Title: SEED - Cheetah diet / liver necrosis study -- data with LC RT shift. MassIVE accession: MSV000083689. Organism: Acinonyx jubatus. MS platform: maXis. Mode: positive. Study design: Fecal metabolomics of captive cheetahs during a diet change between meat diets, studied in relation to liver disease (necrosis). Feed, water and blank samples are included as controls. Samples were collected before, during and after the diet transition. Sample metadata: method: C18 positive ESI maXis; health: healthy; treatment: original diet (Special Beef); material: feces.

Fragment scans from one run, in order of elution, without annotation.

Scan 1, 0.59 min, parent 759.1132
{"m_z": [121.065, 122.068, 138.091, 139.096, 540.008, 622.029, 623.034, 624.036], "ab": [38, 4, 15, 2, 3, 100, 15, 3]}

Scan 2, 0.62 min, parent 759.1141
{"m_z": [121.065, 122.069, 127.037, 138.056, 138.091, 140.077, 144.067, 145.052, 168.067, 186.078, 204.086, 238.066, 362.113, 477.993, 540.012, 622.029, 623.032, 624.031], "ab": [29, 4, 3, 10, 18, 2, 2, 2, 8, 6, 8, 2, 7, 2, 4, 100, 17, 3]}

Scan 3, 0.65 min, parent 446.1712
{"m_z": [85.028, 86.061, 116.071, 117.108, 130.047, 131.080, 136.076, 145.056, 152.057, 153.062, 163.071, 167.080, 173.082, 199.108, 202.083, 242.148, 250.098, 298.084, 314.113, 331.126, 381.155, 446.171], "ab": [11, 7, 7, 6, 6, 6, 7, 6, 21, 7, 6, 10, 6, 15, 6, 6, 8, 7, 11, 7, 6, 100]}

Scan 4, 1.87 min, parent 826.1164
{"m_z": [138.055, 188.071, 189.074, 205.098, 540.007, 622.027, 623.033], "ab": [3, 31, 6, 12, 3, 100, 13]}

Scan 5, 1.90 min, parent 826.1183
{"m_z": [146.061, 188.071, 189.073, 205.097, 206.098, 622.028, 623.030, 624.034], "ab": [3, 38, 4, 14, 2, 100, 14, 3]}

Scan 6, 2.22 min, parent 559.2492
{"m_z": [69.032, 84.082, 97.026, 115.041, 129.101, 133.051, 145.053, 157.052, 173.094, 197.128, 211.057, 216.139, 231.136, 232.135, 326.166, 329.181, 344.184, 345.184, 346.186, 431.215, 476.224, 477.229], "ab": [7, 5, 7, 27, 6, 30, 6, 6, 7, 8, 6, 8, 48, 7, 7, 7, 100, 20, 5, 12, 53, 19]}

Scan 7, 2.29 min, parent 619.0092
{"m_z": [125.992, 245.938, 269.935, 289.946, 290.929, 329.958, 331.953, 333.949, 351.960, 353.956, 393.972, 395.969, 413.977, 415.973, 455.988, 457.984, 475.994, 477.991, 478.990, 540.006, 541.009, 558.017], "ab": [4, 3, 5, 5, 4, 4, 13, 4, 9, 5, 22, 4, 13, 13, 21, 5, 20, 33, 4, 100, 7, 31]}

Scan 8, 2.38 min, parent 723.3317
{"m_z": [126.056, 138.054, 143.084, 145.051, 155.081, 171.077, 189.088, 204.088, 268.130, 286.141, 287.146, 331.163, 381.176, 438.201, 439.211, 456.208, 535.256, 553.263, 554.263, 555.275, 610.288, 723.330], "ab": [5, 9, 4, 6, 8, 32, 9, 17, 15, 41, 12, 5, 7, 15, 6, 18, 8, 100, 21, 6, 5, 96]}

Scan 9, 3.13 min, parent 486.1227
{"m_z": [70.066, 86.097, 107.049, 114.037, 129.101, 136.075, 155.080, 160.042, 161.045, 162.053, 173.089, 177.030, 187.053, 189.064, 217.060, 243.044, 255.042, 303.080, 309.056, 331.074, 349.086, 350.089], "ab": [5, 6, 5, 29, 13, 7, 6, 100, 10, 10, 5, 6, 6, 5, 13, 5, 12, 5, 6, 9, 56, 12]}

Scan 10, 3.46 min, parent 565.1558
{"m_z": [70.066, 86.095, 116.070, 136.077, 157.077, 159.092, 160.044, 160.094, 173.129, 175.109, 187.142, 189.085, 207.112, 209.104, 213.122, 250.125, 256.108, 271.061, 272.064, 329.177, 370.214, 384.126], "ab": [9, 4, 5, 10, 3, 4, 4, 4, 3, 4, 6, 4, 9, 5, 4, 3, 3, 100, 14, 3, 4, 4]}

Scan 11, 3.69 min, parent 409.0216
{"m_z": [72.080, 86.096, 104.050, 120.082, 126.022, 140.050, 145.103, 172.115, 173.117, 180.005, 181.011, 187.147, 195.030, 198.016, 215.140, 217.136, 221.128, 246.186, 247.059, 314.041, 329.064, 330.070], "ab": [3, 4, 3, 6, 5, 3, 3, 13, 6, 19, 7, 5, 3, 3, 4, 15, 4, 3, 3, 6, 100, 15]}

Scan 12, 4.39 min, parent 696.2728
{"m_z": [148.002, 478.260, 479.263, 497.084, 500.245, 516.213, 518.255, 519.251, 520.260, 534.221, 535.222, 536.221, 536.266, 537.219, 555.291, 576.235, 577.230, 680.305, 681.304, 696.272], "ab": [2, 1, 1, 1, 2, 2, 7, 1, 1, 22, 6, 2, 1, 1, 1, 1, 1, 2, 1, 100]}

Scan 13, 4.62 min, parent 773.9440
{"m_z": [126.022, 208.065, 209.132, 227.144, 319.243, 337.254, 338.257, 462.268, 463.271, 464.270, 465.272, 480.278, 481.282, 482.279, 498.288, 499.292, 516.298], "ab": [4, 3, 2, 2, 6, 26, 7, 100, 33, 10, 2, 28, 8, 3, 12, 4, 3]}

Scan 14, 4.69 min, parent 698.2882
{"m_z": [478.265, 518.227, 536.239, 537.240, 538.244, 554.243, 578.249, 649.321, 682.329, 698.288], "ab": [1, 3, 7, 2, 1, 1, 1, 1, 1, 100]}

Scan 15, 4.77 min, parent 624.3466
{"m_z": [393.971, 429.301, 475.995, 477.990, 540.007, 558.016, 622.029], "ab": [2, 2, 2, 4, 11, 4, 100]}

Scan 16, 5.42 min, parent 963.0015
{"m_z": [85.028, 129.054, 147.065, 203.180, 423.364, 424.367, 427.121, 441.375, 442.374, 445.129, 481.089, 491.240, 491.742, 500.247, 500.748, 507.134, 508.139, 541.105, 733.316, 835.414, 853.429, 889.474], "ab": [17, 29, 15, 10, 25, 9, 7, 19, 10, 8, 8, 19, 16, 20, 11, 100, 20, 8, 9, 9, 10, 11]}

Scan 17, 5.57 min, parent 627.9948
{"m_z": [165.092, 170.993, 185.007, 185.999, 194.006, 195.008, 211.983, 212.018, 213.024, 217.028, 240.011, 258.023, 259.028, 301.030, 315.138, 341.118, 455.307, 456.310, 625.031], "ab": [4, 8, 22, 4, 8, 4, 8, 32, 6, 4, 10, 100, 14, 12, 4, 8, 4, 3, 10]}

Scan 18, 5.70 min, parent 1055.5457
{"m_z": [85.029, 141.020, 145.050, 175.150, 189.165, 191.181, 201.167, 203.178, 205.159, 215.177, 217.195, 405.355, 406.358, 423.363, 424.366, 425.365, 442.377, 567.410, 568.409, 581.378, 599.399, 743.442], "ab": [5, 7, 25, 5, 8, 7, 6, 6, 5, 6, 11, 15, 7, 100, 29, 6, 5, 11, 6, 7, 8, 6]}

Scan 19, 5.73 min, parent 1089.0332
{"m_z": [127.037, 129.054, 145.050, 147.065, 189.163, 257.222, 331.103, 405.352, 423.358, 424.364, 441.378, 445.134, 489.120, 507.134, 508.133, 581.374, 582.381, 963.440, 964.473, 981.470, 982.470, 1085.428], "ab": [10, 12, 25, 13, 6, 8, 6, 16, 50, 35, 10, 18, 10, 100, 24, 8, 8, 11, 10, 7, 7, 7]}

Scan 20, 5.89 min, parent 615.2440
{"m_z": [241.096, 253.134, 255.113, 271.111, 283.106, 285.126, 297.124, 299.106, 299.140, 300.103, 300.141, 301.118, 311.101, 315.132, 317.117, 327.137, 550.257, 568.261, 569.261, 598.227, 613.351, 615.246], "ab": [6, 7, 14, 14, 7, 10, 18, 28, 100, 6, 24, 18, 7, 8, 6, 6, 10, 8, 9, 6, 7, 50]}

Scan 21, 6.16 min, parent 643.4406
{"m_z": [111.119, 165.092, 166.096, 203.107, 205.124, 231.138, 282.285, 284.139, 327.144, 358.291, 427.358, 428.359, 611.224], "ab": [4, 100, 7, 8, 7, 3, 4, 3, 3, 3, 34, 13, 5]}

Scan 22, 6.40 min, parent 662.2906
{"m_z": [122.060, 174.059, 189.069, 190.084, 191.085, 205.096, 255.113, 271.109, 299.138, 313.155, 314.156, 315.134, 323.108, 329.150, 331.131, 341.151, 349.087, 402.299, 427.191, 455.181, 457.196, 662.287], "ab": [8, 5, 4, 6, 8, 4, 13, 5, 6, 100, 16, 9, 6, 5, 6, 9, 10, 5, 4, 13, 10, 11]}

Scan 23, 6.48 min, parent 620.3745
{"m_z": [122.060, 174.059, 289.943, 290.927, 291.938, 323.107, 331.954, 333.950, 351.961, 353.958, 393.972, 413.978, 415.971, 455.987, 457.985, 475.994, 477.988, 478.988, 540.006, 541.007, 558.018, 559.021], "ab": [5, 6, 6, 5, 6, 5, 9, 5, 8, 6, 21, 14, 16, 19, 7, 22, 34, 5, 100, 11, 30, 4]}

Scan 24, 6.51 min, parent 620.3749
{"m_z": [125.993, 269.937, 287.948, 289.943, 291.938, 292.922, 331.955, 351.961, 353.956, 373.964, 393.971, 395.966, 413.976, 415.973, 455.985, 457.986, 475.992, 477.989, 478.980, 540.005, 541.008, 558.016], "ab": [3, 4, 4, 6, 4, 3, 11, 4, 5, 5, 20, 3, 9, 11, 17, 4, 19, 35, 4, 100, 13, 27]}

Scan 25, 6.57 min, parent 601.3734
{"m_z": [601.371], "ab": [100]}

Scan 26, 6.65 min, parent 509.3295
{"m_z": [165.092, 166.096, 187.110, 205.122, 206.129, 245.047, 246.051, 285.077, 286.084], "ab": [78, 5, 7, 38, 5, 100, 9, 20, 6]}

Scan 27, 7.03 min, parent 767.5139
{"m_z": [462.264, 767.513], "ab": [9, 100]}

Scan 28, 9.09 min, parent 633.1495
{"m_z": [90.978, 197.082, 207.030, 223.063, 225.044, 226.045, 269.001, 285.007, 299.061, 301.067, 311.295, 341.018, 355.074, 356.077, 357.068, 358.068, 359.034, 373.094, 374.092, 431.084, 633.152], "ab": [2, 2, 2, 3, 4, 2, 2, 2, 3, 2, 2, 2, 3, 2, 9, 3, 2, 2, 2, 2, 100]}

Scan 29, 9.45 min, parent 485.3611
{"m_z": [123.081, 181.087, 184.889, 321.122, 326.285, 482.290, 483.291, 485.359], "ab": [4, 6, 13, 5, 4, 6, 5, 100]}

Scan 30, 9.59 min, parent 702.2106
{"m_z": [149.043, 223.066, 242.850, 266.997, 281.054, 285.007, 297.081, 299.061, 300.060, 325.161, 341.018, 342.011, 355.072, 356.072, 357.069, 359.026, 360.025, 361.024, 371.098, 429.087, 445.117], "ab": [17, 60, 12, 21, 18, 16, 15, 33, 15, 10, 22, 12, 100, 26, 17, 41, 17, 12, 21, 14, 11]}
